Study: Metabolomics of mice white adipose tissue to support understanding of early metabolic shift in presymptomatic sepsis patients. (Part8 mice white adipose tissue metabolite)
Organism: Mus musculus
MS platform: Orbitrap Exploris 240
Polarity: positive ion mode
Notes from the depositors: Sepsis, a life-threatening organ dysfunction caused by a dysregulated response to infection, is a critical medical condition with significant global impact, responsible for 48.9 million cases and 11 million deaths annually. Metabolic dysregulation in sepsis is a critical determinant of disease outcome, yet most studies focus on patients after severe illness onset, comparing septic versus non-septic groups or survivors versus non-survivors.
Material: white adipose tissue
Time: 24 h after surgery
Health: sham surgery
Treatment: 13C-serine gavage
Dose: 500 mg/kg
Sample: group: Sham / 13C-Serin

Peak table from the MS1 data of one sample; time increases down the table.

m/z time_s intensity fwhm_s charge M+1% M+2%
158.118 424 2.6e5 3 - - -
225.110 424 2.3e5 3 - - -
123.080 424 2.1e5 22 - - -
704.326 424 2.0e5 3 - - -
617.327 424 1.8e5 3 - - -
342.250 424 1.2e5 4 - - -
409.242 424 8.8e5 3 - - -
467.302 424 8.7e5 3 2 46 -
325.222 424 7.5e5 5 - - -
201.112 424 5.7e5 3 - - -
183.102 424 4.7e5 9 - - -
378.239 424 4.1e5 3 - - -
453.344 424 3.8e5 3 - - -
165.091 424 2.6e5 9 - - -
151.075 424 2.5e5 2 - - -
584.358 424 1.7e5 4 - - -
347.204 424 1.6e5 3 - - -
884.177 424 1.5e5 3 - - -
87.044 424 1.5e5 14 - - -
221.138 424 1.4e5 3 - - -
172.152 424 1.1e5 13 - - -
136.021 425 1.0e5 13 - - -
605.363 426 9.0e5 3 2 39 -
489.315 426 8.2e5 3 2 44 -
605.112 426 7.3e5 3 2 78 -
770.517 426 3.4e5 4 - - -
806.814 426 3.3e5 3 - - -
706.392 426 2.9e5 3 - - -
706.474 426 2.9e5 3 - - -
143.107 426 2.4e5 5 - - -
768.175 426 2.3e5 3 - - -
706.308 426 2.3e5 3 - - -
759.419 426 1.9e5 3 - - -
769.424 426 1.5e5 3 - - -
199.133 426 1.5e5 5 - - -
759.276 426 1.3e5 3 - - -
373.184 426 1.0e5 3 - - -
449.276 426 8.5e5 3 - - -
263.149 426 7.8e5 3 - - -
281.184 426 5.9e5 4 - - -
770.426 426 5.3e5 3 - - -
471.259 426 4.5e5 3 - - -
770.609 426 3.7e5 4 - - -
769.060 426 3.6e5 4 - - -
770.336 426 3.5e5 3 - - -
358.270 426 3.3e5 7 - - -
847.367 426 2.9e5 3 - - -
770.700 426 2.8e5 4 - - -
756.921 426 2.6e5 3 - - -
846.065 426 2.6e5 3 - - -
770.790 426 2.6e5 4 - - -
847.467 426 2.5e5 5 - - -
769.152 426 2.5e5 3 - - -
847.266 426 2.4e5 5 - - -
706.557 426 2.2e5 5 - - -
86.096 426 2.2e5 6 - - -
770.244 426 2.1e5 3 - - -
769.335 426 2.1e5 3 - - -
846.367 426 1.9e5 3 - - -
207.099 426 1.9e5 3 - - -
667.032 426 1.9e5 5 3 78 -
181.122 426 1.8e5 16 - - -
847.670 426 1.6e5 4 - - -
696.050 426 1.4e5 5 - - -
846.264 426 1.0e5 3 - - -
721.424 427 8.5e5 3 3 117 -
511.328 427 7.8e5 3 2 52 -
656.173 427 6.1e5 3 - - -
245.138 427 6.0e5 3 - - -
656.373 427 5.5e5 3 - - -
819.963 427 5.1e5 3 2 75 -
88.021 427 4.8e5 3 - - -
285.131 427 4.6e5 3 - - -
820.214 427 4.6e5 3 1 55 -
656.574 427 3.7e5 3 - - -
670.379 427 3.7e5 4 - - -
655.972 427 3.6e5 3 - - -
663.384 427 3.2e5 3 - - -
670.581 427 2.1e5 3 - - -
837.724 427 2.0e5 4 - - -
846.168 427 1.6e5 3 - - -
386.275 427 1.3e5 3 - - -
207.059 427 1.3e5 3 - - -
698.907 428 7.2e5 3 2 93 -
481.400 428 5.0e5 3 - - -
629.369 428 4.4e5 3 - - -
306.155 428 2.4e5 4 - - -
343.137 428 1.9e5 3 - - -
343.173 428 1.8e5 3 - - -
169.086 428 1.5e5 17 - - -
533.341 428 7.2e5 3 2 63 -
280.238 428 4.9e5 3 - - -
723.763 428 3.2e5 3 3 92 -
184.133 428 3.1e5 3 - - -
179.107 428 2.9e5 3 - - -
673.384 428 2.1e5 3 - - -
87.080 428 1.5e5 15 - - -
738.410 428 1.2e5 4 - - -
219.138 429 8.7e5 3 - - -
555.354 429 6.7e5 3 2 63 -
